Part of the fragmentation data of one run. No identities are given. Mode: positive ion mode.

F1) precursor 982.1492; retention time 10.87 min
[89.061, 39]
[133.086, 124]
[175.097, 22]
[177.113, 47]
[255.234, 85]
[283.265, 999]
[284.268, 235]
[285.269, 21]
[309.281, 251]
[310.283, 47]
[311.297, 75]
[569.316, 22]
[979.650, 28]
[982.138, 442]

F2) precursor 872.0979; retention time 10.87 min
[89.060, 24]
[133.087, 104]
[177.111, 40]
[199.097, 13]
[239.240, 16]
[255.233, 60]
[283.266, 999]
[284.268, 233]
[285.271, 27]
[287.151, 18]
[309.279, 20]
[311.297, 70]
[312.300, 12]
[331.175, 20]

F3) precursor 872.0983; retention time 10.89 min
[89.060, 45]
[133.086, 78]
[155.070, 14]
[177.114, 45]
[221.141, 14]
[239.237, 16]
[255.235, 55]
[283.265, 999]
[284.268, 201]
[285.272, 17]
[311.296, 77]
[312.299, 16]
[331.172, 14]
[419.233, 15]

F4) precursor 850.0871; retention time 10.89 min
[89.060, 24]
[131.072, 11]
[133.087, 94]
[177.116, 36]
[255.234, 42]
[256.239, 12]
[283.177, 12]
[283.265, 999]
[284.268, 243]
[285.274, 27]
[311.295, 63]
[327.294, 13]
[331.175, 26]
[375.198, 13]

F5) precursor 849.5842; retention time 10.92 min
[89.060, 32]
[133.086, 67]
[177.113, 33]
[243.122, 17]
[255.234, 51]
[283.265, 999]
[284.268, 214]
[285.271, 24]
[287.152, 18]
[311.298, 55]
[312.298, 13]
[331.177, 17]
[375.204, 14]
[419.227, 12]

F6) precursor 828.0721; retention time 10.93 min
[89.061, 35]
[133.087, 82]
[137.061, 18]
[177.113, 32]
[239.236, 19]
[255.232, 45]
[256.235, 13]
[283.265, 999]
[284.268, 157]
[285.272, 22]
[311.295, 53]
[312.301, 17]
[331.176, 21]
[375.205, 15]

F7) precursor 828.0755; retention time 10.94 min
[89.061, 21]
[133.087, 93]
[177.114, 34]
[243.124, 15]
[255.234, 53]
[256.236, 18]
[283.265, 999]
[284.269, 224]
[285.271, 24]
[309.280, 13]
[311.297, 62]
[312.303, 19]
[331.176, 23]
[419.225, 16]

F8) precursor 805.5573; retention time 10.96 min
[89.062, 38]
[133.085, 60]
[155.074, 15]
[177.114, 33]
[199.098, 15]
[239.237, 26]
[255.237, 67]
[256.236, 13]
[283.265, 999]
[284.269, 176]
[285.272, 24]
[287.148, 33]
[311.296, 56]
[312.299, 20]

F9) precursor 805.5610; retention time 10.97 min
[89.060, 30]
[133.087, 53]
[137.059, 17]
[155.068, 20]
[177.114, 36]
[239.238, 15]
[255.234, 47]
[256.238, 14]
[283.264, 999]
[284.269, 268]
[285.271, 28]
[311.296, 41]
[312.294, 16]
[375.202, 15]

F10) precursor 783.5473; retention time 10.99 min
[89.060, 31]
[133.082, 75]
[177.114, 48]
[239.238, 18]
[255.233, 66]
[283.264, 999]
[284.270, 225]
[285.273, 24]
[311.300, 45]
[331.178, 23]
[569.411, 17]

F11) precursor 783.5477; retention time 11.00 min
[87.043, 25]
[89.063, 55]
[109.102, 22]
[133.087, 117]
[177.113, 29]
[239.238, 20]
[255.233, 55]
[283.266, 999]
[284.269, 265]
[285.271, 42]
[309.277, 23]
[311.297, 58]
[312.301, 23]
[331.174, 27]

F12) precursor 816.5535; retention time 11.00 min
[89.058, 23]
[133.088, 43]
[239.236, 24]
[255.234, 61]
[283.265, 999]
[284.268, 215]
[285.273, 37]
[311.296, 107]
[312.303, 27]
[812.516, 18]
[813.018, 77]
[813.505, 55]
[814.010, 29]
[814.511, 31]

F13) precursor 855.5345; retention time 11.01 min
[89.059, 38]
[133.088, 70]
[177.113, 34]
[239.241, 34]
[251.041, 28]
[255.236, 76]
[283.264, 999]
[284.269, 236]
[285.271, 31]
[309.279, 161]
[310.285, 25]
[311.296, 100]
[851.562, 26]
[855.535, 369]

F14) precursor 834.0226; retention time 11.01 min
[89.061, 20]
[133.087, 39]
[177.115, 31]
[239.239, 26]
[251.043, 19]
[255.236, 57]
[283.264, 999]
[284.269, 132]
[285.270, 30]
[309.279, 64]
[311.295, 96]
[339.097, 21]
[543.384, 18]
[834.024, 337]

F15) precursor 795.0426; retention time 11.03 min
[133.087, 43]
[239.240, 26]
[255.232, 129]
[261.132, 27]
[283.266, 999]
[284.270, 133]
[285.272, 22]
[287.147, 23]
[311.296, 110]
[631.451, 22]
[791.505, 45]
[792.001, 34]
[792.500, 35]
[793.498, 28]

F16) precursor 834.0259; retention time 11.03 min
[89.060, 36]
[133.086, 44]
[239.236, 31]
[255.234, 73]
[283.264, 999]
[284.269, 177]
[295.076, 27]
[309.279, 113]
[310.286, 33]
[311.292, 85]
[312.296, 32]
[339.094, 38]
[383.127, 31]
[834.023, 465]

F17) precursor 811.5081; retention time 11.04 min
[89.059, 29]
[133.086, 65]
[177.111, 43]
[253.042, 35]
[255.234, 63]
[283.265, 999]
[284.267, 131]
[295.067, 43]
[297.062, 30]
[309.280, 43]
[311.295, 74]
[355.076, 34]
[383.117, 27]
[811.511, 374]

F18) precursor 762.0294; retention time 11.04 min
[89.062, 29]
[133.087, 93]
[177.108, 29]
[255.236, 50]
[256.240, 25]
[283.265, 999]
[284.269, 195]
[285.273, 35]
[311.296, 39]
[312.312, 32]
[313.173, 27]
[331.170, 31]
[758.533, 28]

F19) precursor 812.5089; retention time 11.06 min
[89.059, 25]
[109.100, 33]
[133.088, 39]
[251.043, 61]
[255.234, 65]
[283.265, 999]
[284.268, 183]
[285.269, 24]
[295.073, 45]
[309.283, 87]
[311.297, 95]
[339.098, 28]
[810.515, 35]
[812.512, 379]

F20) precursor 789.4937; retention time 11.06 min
[95.085, 38]
[133.085, 55]
[209.011, 35]
[239.235, 87]
[283.265, 999]
[284.268, 197]
[295.072, 40]
[309.283, 41]
[311.296, 58]
[339.100, 48]
[383.127, 45]
[785.547, 40]
[786.018, 49]
[789.496, 613]

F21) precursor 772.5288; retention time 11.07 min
[89.060, 46]
[133.085, 61]
[239.240, 47]
[255.233, 49]
[283.265, 999]
[284.268, 188]
[285.275, 38]
[309.283, 94]
[311.302, 42]
[756.963, 47]
[768.985, 128]
[769.483, 108]
[769.980, 59]
[770.487, 41]

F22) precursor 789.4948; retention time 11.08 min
[97.102, 52]
[133.086, 63]
[239.240, 63]
[251.042, 109]
[255.235, 69]
[283.265, 999]
[284.268, 157]
[295.074, 40]
[297.066, 55]
[309.281, 71]
[311.297, 69]
[383.123, 40]
[786.006, 59]
[789.491, 550]

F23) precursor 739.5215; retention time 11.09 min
[133.087, 65]
[255.233, 165]
[283.266, 999]
[284.268, 288]
[311.295, 109]
[375.201, 55]
[736.492, 93]

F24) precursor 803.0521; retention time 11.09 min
[133.085, 121]
[177.114, 29]
[239.238, 32]
[243.125, 41]
[255.234, 90]
[283.264, 999]
[284.268, 191]
[309.282, 41]
[311.292, 98]
[717.979, 28]
[779.484, 33]
[799.491, 56]
[800.485, 55]
[801.484, 56]

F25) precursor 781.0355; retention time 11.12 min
[133.086, 107]
[177.112, 90]
[199.099, 63]
[255.234, 91]
[283.265, 999]
[284.269, 290]
[311.294, 106]
[779.527, 54]

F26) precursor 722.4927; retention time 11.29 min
[439.206, 135]
[495.268, 691]
[496.269, 178]
[551.332, 888]
[552.335, 316]
[578.526, 67]
[607.394, 999]
[608.397, 441]
[609.399, 87]
[663.455, 783]
[664.460, 346]
[665.458, 65]
[685.437, 291]
[686.444, 79]

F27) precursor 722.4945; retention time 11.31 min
[439.205, 106]
[495.267, 676]
[496.272, 164]
[551.330, 831]
[552.333, 267]
[553.343, 44]
[607.393, 999]
[608.398, 350]
[609.396, 55]
[663.456, 736]
[664.458, 289]
[665.461, 62]
[685.441, 294]
[686.438, 52]

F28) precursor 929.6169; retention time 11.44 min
[89.059, 43]
[133.086, 178]
[134.090, 36]
[283.264, 844]
[284.268, 195]
[297.279, 36]
[311.296, 796]
[312.297, 278]
[313.305, 38]
[525.294, 55]
[842.063, 54]
[927.624, 46]
[928.085, 44]
[929.613, 999]

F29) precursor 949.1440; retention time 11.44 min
[89.058, 72]
[133.087, 182]
[177.114, 77]
[283.266, 999]
[284.266, 268]
[285.275, 54]
[311.297, 919]
[312.301, 168]
[393.221, 61]
[481.254, 55]
[863.571, 77]
[864.070, 107]
[864.573, 53]
[946.094, 60]

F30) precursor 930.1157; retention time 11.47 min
[89.058, 29]
[133.087, 139]
[283.204, 29]
[283.264, 860]
[284.268, 152]
[309.277, 30]
[311.295, 734]
[312.299, 188]
[393.215, 29]
[569.319, 38]
[927.134, 46]
[927.625, 47]
[928.132, 44]
[930.114, 999]

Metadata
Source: Leptospira
Instrument: maXis
Study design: Three Leptospira strains were grown in two media, a minimal medium and a medium with vitamin B12, to compare their metabolite profiles. Blanks and standard mixes were run alongside the cultures.
Sample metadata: strain: Paris; method: C18 LC-MS/MS positive mode, maXis; medium: medium with vitamin B12
Study: Leptospira-media-test
Repository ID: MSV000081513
